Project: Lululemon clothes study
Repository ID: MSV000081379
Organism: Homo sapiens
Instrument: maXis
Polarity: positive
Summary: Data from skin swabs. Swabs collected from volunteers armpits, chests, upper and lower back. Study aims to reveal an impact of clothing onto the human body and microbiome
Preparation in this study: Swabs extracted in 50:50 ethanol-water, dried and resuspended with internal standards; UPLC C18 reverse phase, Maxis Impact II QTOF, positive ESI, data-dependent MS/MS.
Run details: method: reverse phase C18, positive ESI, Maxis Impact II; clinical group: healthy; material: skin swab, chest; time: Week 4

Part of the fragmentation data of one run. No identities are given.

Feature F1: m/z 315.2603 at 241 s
strong (>30%): 212.1994
medium (5-30%): 149.0618 155.1052 155.1399 213.2013 220.1194 235.1618 255.0653 264.1262 266.1236 279.1874 297.1155 313.1509
weak (<5%): 105.0312 151.0668 207.1390 212.1155 212.2374 213.1086 229.0966 245.9845 263.0850 263.1302 268.0634 268.0862 272.3353 287.0995 305.1328

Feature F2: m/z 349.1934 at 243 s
strong (>30%): 99.0412 126.0988 150.0137 175.0171 183.1018 189.1275 222.0500 233.1536 245.0546 245.1356 250.8149 257.0793 267.1219 269.1699 273.0950 284.0600 287.0855 289.1779 311.2228 314.1774 315.1948 330.1433 332.1982 333.1815 347.2040
medium (5-30%): 293.2151

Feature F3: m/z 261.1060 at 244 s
strong (>30%): 97.0281 101.0551 113.0656 122.0639 123.0803 141.1294 167.0585 171.0460 174.0780 191.0634 197.1158 207.1391 210.1018 216.1225 219.0909 222.0947 225.1472 227.0598 227.1597 228.1633 229.1179 240.9322 243.1581 244.9799 245.0621 245.9066 247.1104 257.3159

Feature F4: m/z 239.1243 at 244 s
strong (>30%): 106.0379 163.0770
medium (5-30%): 99.0671 105.0346 105.0742 117.0899 117.0975 121.0670 123.0405 164.0784 179.0048 209.1215 214.0460 229.0817 239.1273
weak (<5%): 94.0558

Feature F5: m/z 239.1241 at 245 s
strong (>30%): 117.0903 163.0748
medium (5-30%): 99.0837 105.0345 106.0338 123.0472 162.1404 164.0427 164.0772 217.0575 219.0101
weak (<5%): 91.0594 137.0592 163.0266 163.1385 164.1550 165.0850 165.1106 175.1148 213.0450 221.1105 229.0426

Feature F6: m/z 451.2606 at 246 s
strong (>30%): 182.0824 209.1965 210.0961 251.1226 261.1125 267.0864 309.1642 334.1541 335.1693 335.1939 349.1943 367.0756 377.1966 391.2113 393.2104 393.2504 394.2079 399.2045 404.1777 405.1672 409.0810 419.2004 431.2489 433.2570 434.2109 449.2088 449.2484 449.3016

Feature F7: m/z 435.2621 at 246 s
strong (>30%): 98.0154 120.0808 129.0839 190.0930 207.0647 209.0726 214.1218 227.1296 239.0719 245.1369 261.0993 262.1075 275.1263 302.1695 319.1504 335.1726 340.0666 341.9273 377.1842 377.2291 378.2627 400.1919 401.2199 403.1814 417.2179 418.1776 418.2754 433.2758

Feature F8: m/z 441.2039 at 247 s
strong (>30%): 441.2105
medium (5-30%): 107.0843 123.0428 163.0724 181.0865 182.0256 195.0368 203.2226 219.1044 219.1693 227.0597 228.1273 231.0815 233.1580 236.0638 245.0722 248.1258 259.0791 261.1088 263.0788 267.1255 269.0852 373.2366 395.3146 405.0910 439.1131 439.1669 439.2119

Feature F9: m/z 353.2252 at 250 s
strong (>30%): 133.1035 181.0486 199.0901 211.0668 216.0695 232.0994 246.0405 253.0843 255.0556 258.1147 259.1236 279.0508 292.2064 298.0910 299.0235 306.1841 307.2618 317.2734 322.3233 324.1386 330.9287 333.1314 335.2174 336.8857 339.0751 351.1651 351.2119 351.2920

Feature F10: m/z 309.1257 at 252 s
strong (>30%): 79.0480 139.0528 163.1155 165.0594 194.0506 195.1090 209.0984 209.1560 210.1595 221.1519 222.1036 244.0706 248.1673 266.9138 274.1889 278.1404 290.1678 290.9248 291.1626 291.2238 293.2122 298.1498 307.1095 307.1923
medium (5-30%): 183.0992 200.9859 209.1215 211.1712

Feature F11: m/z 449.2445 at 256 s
strong (>30%): 189.1098 199.0959 227.1270 235.1436 245.1397 447.2373 449.2464
medium (5-30%): 124.1230 125.0923 131.0484 165.0542 190.2302 227.0547 235.0947 236.1646 240.1260 247.1259 251.1250 255.0813 309.1605 388.8395 389.2284 391.2505 415.2237 416.2385 431.2238 432.0844 447.2741

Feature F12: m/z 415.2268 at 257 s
strong (>30%): 125.0961 227.1269 415.2314
medium (5-30%): 85.0650 97.0975 109.1033 136.0817 153.0560 171.0833 189.1132 199.1297 211.1278 214.0867 217.1484 233.0716 233.1263 263.1368 273.0984 281.1275 303.2018 307.1958 313.2076 322.0306 335.1886 381.1535 397.2193 398.2101 399.2361

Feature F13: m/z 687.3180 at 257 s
strong (>30%): 471.1910
medium (5-30%): 133.0623 223.0643 227.0574 245.0669 263.0815 283.0862 291.1168 301.0952 319.1031 415.1614 471.2351 472.1947 472.3575 585.2700
weak (<5%): 133.0991 139.9536 143.1117 167.0971 199.1521 262.1041 275.0667 284.0971 291.1076 438.0953 535.1031 579.0907 620.3434

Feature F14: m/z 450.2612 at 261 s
strong (>30%): 91.0555 171.0940 227.0545 227.1273 228.1266 229.1328 237.0100 241.1249 241.1484 243.0945 245.1361 249.1398 267.1577 269.1045 296.1209 301.1039 310.1206 328.7227 377.1767 379.0024 397.2292 408.1224 415.1487 415.2246 431.2236 431.2675 432.2498 448.2698

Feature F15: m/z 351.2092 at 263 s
strong (>30%): 349.1912 351.2142
medium (5-30%): 168.0766 173.1174 182.0361 190.0789 197.1000 212.1357 220.1015 227.1294 239.0992 243.0509 258.8864 265.0784 283.0270 290.8769 291.1555 295.1893 307.1606 330.9360 332.0891 333.2005 349.2458

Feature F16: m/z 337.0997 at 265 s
strong (>30%): 99.0829 105.0701 109.0676 138.0285 145.0984 160.0147 163.1105 173.0914 197.1338 230.1349 233.8963 243.0791 250.1563 255.0877 281.1042 308.1425 309.2482 335.1794

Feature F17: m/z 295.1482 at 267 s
strong (>30%): 295.1492
medium (5-30%): 107.0864 134.0774 147.0795 149.1006 149.9871 158.9711 163.1462 183.0934 209.1649 215.0174 222.0474 228.1033 233.0718 245.0705 255.0529 269.1278 275.2025 276.1316 276.1613 278.9350 293.1713 293.2088

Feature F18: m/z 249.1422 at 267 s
strong (>30%): 99.9870 130.0474 133.0693 149.0374 171.2129 192.0282 206.1545 229.0729 231.1422 231.1755 233.1478 247.0824

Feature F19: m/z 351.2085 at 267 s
strong (>30%): 283.2487 304.2816 351.2126
medium (5-30%): 123.0318 151.1037 165.0946 173.0575 181.1267 183.1020 190.0848 226.0177 231.0604 236.9061 239.0874 265.1470 296.2276 296.2516 305.1731 316.0975 330.9258 331.1577 332.1732 332.8378 333.1539 333.1997 333.2484 349.1609 349.1982

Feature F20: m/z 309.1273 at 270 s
strong (>30%): 309.1293
medium (5-30%): 99.0452 121.1020 137.0964 161.0718 161.1022 166.9580 175.1146 176.0673 179.1566 183.1422 192.0417 195.0032 203.0350 223.1702 229.0755 237.0222 272.1973 273.1345 275.2152 284.1305 289.1373 291.2134 293.1742 293.2049 303.1150 307.1537 307.1817

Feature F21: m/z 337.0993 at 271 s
strong (>30%): 335.2156 337.1021
medium (5-30%): 113.0570 141.0535 154.1246 190.1586 191.0219 203.0974 209.1558 227.0574 231.1841 233.0653 259.0371 261.0989 263.0785 268.1285 275.9623 279.2339 293.1366 297.0602 301.0589 302.2037 317.1884 319.1884 321.2018 326.0094 333.0952 335.1788

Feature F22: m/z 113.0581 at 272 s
strong (>30%): 113.0592
medium (5-30%): 110.9389

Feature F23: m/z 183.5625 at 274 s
strong (>30%): 124.9899 172.0548 179.0233 181.0613
medium (5-30%): 100.9930 106.9379 118.9985 123.8569 143.0037 145.0167 159.9722 161.0061 163.0137 163.0315 165.1258 167.1098 173.0441 175.0250 181.0401

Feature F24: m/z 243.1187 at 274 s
strong (>30%): 113.0584 211.0755
medium (5-30%): 109.1028 110.0075 123.0802 179.0206 181.1640 227.1655 232.1299 237.0406
weak (<5%): 160.0020 192.8871

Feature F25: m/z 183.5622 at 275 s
strong (>30%): 137.0095 143.0022 160.9632 161.0131 172.0555 179.0204 181.0392 181.0590
medium (5-30%): 112.9872 115.9702 119.0008 124.9875 125.0344 142.9617 144.8585 145.0204 159.9688 160.9860 163.0279 163.0521 180.0267 181.1078

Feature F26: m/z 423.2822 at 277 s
strong (>30%): 240.2307 423.2860
medium (5-30%): 137.0567 148.1075 173.1358 235.0946 240.2005 241.2383 257.0793 265.1077 265.1369 290.1506 291.0435 330.3820 331.1608 342.2068 365.1166 381.2520 389.2360 407.3061 421.2302
weak (<5%): 94.0634 158.0932 175.0724 312.1826 349.1715 365.2841 408.2873

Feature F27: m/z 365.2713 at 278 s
strong (>30%): 126.0513 240.2302 262.2150 307.2709
medium (5-30%): 101.0530 144.0638 169.0954 181.0460 187.1389 223.0452 231.0660 241.2280 242.2257 244.1450 250.1403 255.0652 261.7139 263.2121 265.1044 299.0477 307.2339 308.2754 327.1106 348.3160 349.2113 351.2211 363.1404 363.7099

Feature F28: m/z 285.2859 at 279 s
strong (>30%): 240.2318 285.2899
medium (5-30%): 241.2352
weak (<5%): 84.0542 95.0899 97.1026 99.1007 113.0595 113.1079 122.8351 167.1434 183.1708 184.1718 188.1074 188.1292 190.0764 198.1052 239.1641 240.1352 240.2926 241.0743 242.2352 245.0889 248.2385 249.0518 267.0797 278.7118 283.0808

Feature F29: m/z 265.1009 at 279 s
strong (>30%): 77.9839 113.9673 121.1086 141.0844 205.1261 213.0244 213.0942 223.1851 228.1331 229.0545 231.1146 241.0959 246.1188 247.0570 247.1854 249.1084
medium (5-30%): 209.7612

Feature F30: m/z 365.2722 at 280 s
strong (>30%): 126.0508 240.2371 262.2154 307.2700 349.2087 363.1824 365.2759
medium (5-30%): 85.0687 95.0181 121.1020 123.0404 156.0815 169.0005 169.1136 175.0857 188.0582 197.0107 197.0750 230.0441 232.9712 239.1703 241.2362 243.0666 262.2427 287.1125 308.2787 319.1387 321.2020

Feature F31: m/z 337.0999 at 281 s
strong (>30%): 171.1058 215.0172 215.0726 239.0594 253.8931 263.0851 277.1845 291.9991 311.1912 316.0971 335.1816 335.2190
medium (5-30%): 149.0931 159.0990 176.0699 193.0698 204.1746 222.0797 275.1757 284.2145 289.1848 315.0747 319.1885 321.2483 332.1292

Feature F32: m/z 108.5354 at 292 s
strong (>30%): 98.5122
medium (5-30%): 87.0064 89.5021

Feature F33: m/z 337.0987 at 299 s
strong (>30%): 337.1021
medium (5-30%): 109.1008 119.8430 136.0794 149.0835 155.1078 167.1048 189.1139 190.1149 229.0726 260.1668 263.0805 265.1436 271.1864 280.1367 280.1767 297.1981 301.1525 313.0596 318.8614 320.0966 321.1664 326.1536 327.2262 335.0610 335.1412 335.1814 335.2288

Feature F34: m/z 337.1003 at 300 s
strong (>30%): 254.8745 328.1887 337.1037
medium (5-30%): 124.1119 131.1077 135.1147 137.0568 141.0938 155.1127 164.0451 174.0647 206.0370 213.0622 213.0854 213.1610 245.0796 258.1150 262.8816 271.0519 275.0799 293.0925 307.1259 317.2169 331.1537 333.6990 335.1411 335.1829 335.2249

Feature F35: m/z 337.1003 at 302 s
strong (>30%): 335.2238 337.1035
medium (5-30%): 97.0575 136.0515 149.0931 163.0926 173.0573 183.0802 189.1111 191.1679 209.0523 211.0843 221.1340 223.0453 229.0394 237.1879 263.0754 265.0592 273.1477 277.2210 278.2000 292.2033 295.2580 316.0298 317.6676 319.0427 322.0126 335.1739

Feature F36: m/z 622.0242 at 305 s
strong (>30%): 122.1100 123.0404 123.0824 149.0956 193.0697 227.0935 263.9450 269.1960 307.1503 323.1643 366.1335 374.2025 379.1692 380.2441 383.2519 389.1575 413.9623 420.6937 435.2047 455.9979 496.3115 524.0856 533.2112 536.8318 603.3666 619.3411 619.3887 619.6440

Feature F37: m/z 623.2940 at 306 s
strong (>30%): 169.0826 177.0561 192.0777 195.1007 209.0812 221.1193 224.1187 269.9482 291.9345 312.9222 315.2057 331.9588 335.1763 341.1028 349.1123 349.1607 383.2014 384.7116 415.2302 415.9731 417.2129 435.1971 455.2160 465.5480 518.9105 543.4135 621.3558 623.3016

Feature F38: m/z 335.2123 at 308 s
strong (>30%): 105.0721 147.1108 209.0409 215.0582 219.1397 262.2235 333.1719 335.2161
medium (5-30%): 155.1053 201.1158 210.2462 225.0307 251.9043 255.2054 263.0860 283.0609 286.1046 301.0627 302.1452 303.7570 315.1138 319.1816 319.2812 333.2086 333.2373 333.2918

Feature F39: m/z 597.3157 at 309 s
strong (>30%): 95.0492 97.1085 189.1140 193.0892 209.1157 215.1224 217.1220 245.0703 247.8999 255.1068 271.0881 328.2104 331.3894 332.1657 337.1238 338.1924 347.1801 373.1577 387.2547 397.2292 409.1786 409.2188 434.1403 437.2071 438.2251 506.3981 583.3109 595.3567

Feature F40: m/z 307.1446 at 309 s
strong (>30%): 137.0615 139.1139 190.1164 199.0650 227.0655 230.1167 235.0931 240.9136 245.0672 247.0728 263.0831 287.0722 288.1394 289.1307 291.1982 307.1484
medium (5-30%): 125.0968 175.1464 191.0882 223.1138 227.0397 273.1841 286.1046 292.2545 301.0903 305.1732

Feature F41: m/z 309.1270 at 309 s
strong (>30%): 121.0363 125.0700 126.0944 152.9969 171.1085 175.1121 184.0679 184.9958 189.1331 196.0281 217.1543 227.0607 228.0671 233.0625 235.1467 241.0404 242.0060 245.0610 251.1179 260.0737 263.0497 286.1181 290.1611 291.1695 291.1968 292.1936 305.1365 307.1537

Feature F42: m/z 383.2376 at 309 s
strong (>30%): 381.2603 383.2391
medium (5-30%): 133.0256 207.0990 210.0874 211.0960 212.0675 227.0577 229.1119 239.0965 247.0947 261.0445 261.1089 268.2690 273.8494 278.1504 315.1526 322.9033 336.2249 337.1531 339.2480 345.1644 361.1626 361.6775 363.2054 371.2001 373.1787 381.0098

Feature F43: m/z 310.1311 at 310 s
strong (>30%): 123.0847 123.1178 133.0646 156.9711 227.0577 229.1601 257.1466 263.1950 265.1858 265.2149 287.1127 289.1535 291.1978 299.1479 310.1308
medium (5-30%): 161.0998 173.0940 175.0752 185.1204 225.0874 234.0943 263.1240 276.1711 293.2051 295.2068 299.9821 303.1707 308.1985

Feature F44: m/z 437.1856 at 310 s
strong (>30%): 121.0385 135.0800 172.0554 230.9270 245.1015 258.1118 275.0865 279.2075 288.1529 305.1747 315.1137 319.1460 342.1298 350.1735 353.0414 362.2382 365.9202 375.1703 395.8095 399.7655 410.4594 415.1530 420.8205 426.2016 427.0078 428.2391 435.2491 435.2771

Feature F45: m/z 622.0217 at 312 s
strong (>30%): 227.1281 397.2191 415.2355 437.2071 619.3783 622.0287
medium (5-30%): 127.1296 191.1486 213.0854 216.0112 217.1336 223.0840 235.0672 247.0945 301.0936 334.9953 335.1978 337.1383 410.0761 412.1718 416.2232 421.2167 545.6764 558.1350 560.5323 567.3031 620.2589 620.3464

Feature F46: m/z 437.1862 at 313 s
strong (>30%): 113.0591 201.0479 238.0996 263.1626 279.0543 282.3542 287.0990 295.1484 317.0537 354.2059 367.7012 397.1813 409.0886 417.2573 420.3343 435.2725
medium (5-30%): 149.0931 219.1278 221.1488 223.0986 227.0665 285.1216 296.1483 327.1252 337.1346 366.0648 393.1868 425.4699

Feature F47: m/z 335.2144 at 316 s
strong (>30%): 97.1007 107.0719 109.0988 140.0621 144.1070 183.1073 208.0918 229.0396 237.1267 245.1296 252.7838 257.0732 261.1121 272.0957 285.0950 289.1003 291.1899 299.2134 317.1852 318.1649 319.1069 325.1653 327.1362

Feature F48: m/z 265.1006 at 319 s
strong (>30%): 91.0593 171.0797 235.2076 244.1171 249.1492

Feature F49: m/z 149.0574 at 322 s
strong (>30%): 105.0340 149.0598
weak (<5%): 106.0316 140.1350 146.0329

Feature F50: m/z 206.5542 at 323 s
strong (>30%): 105.0327
medium (5-30%): 95.0490 95.0859 106.0346 125.9846 149.1003 151.9884 160.9895 162.0006 164.9594 178.9272 178.9990 180.0008 194.9753 195.0281 195.0523 197.0119 199.0052 204.0490
weak (<5%): 184.0054

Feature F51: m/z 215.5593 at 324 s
strong (>30%): 105.0325 197.0128
medium (5-30%): 78.0436 105.0597 119.0006 160.9804 174.9695 178.9947 195.0197 195.0488 198.0125
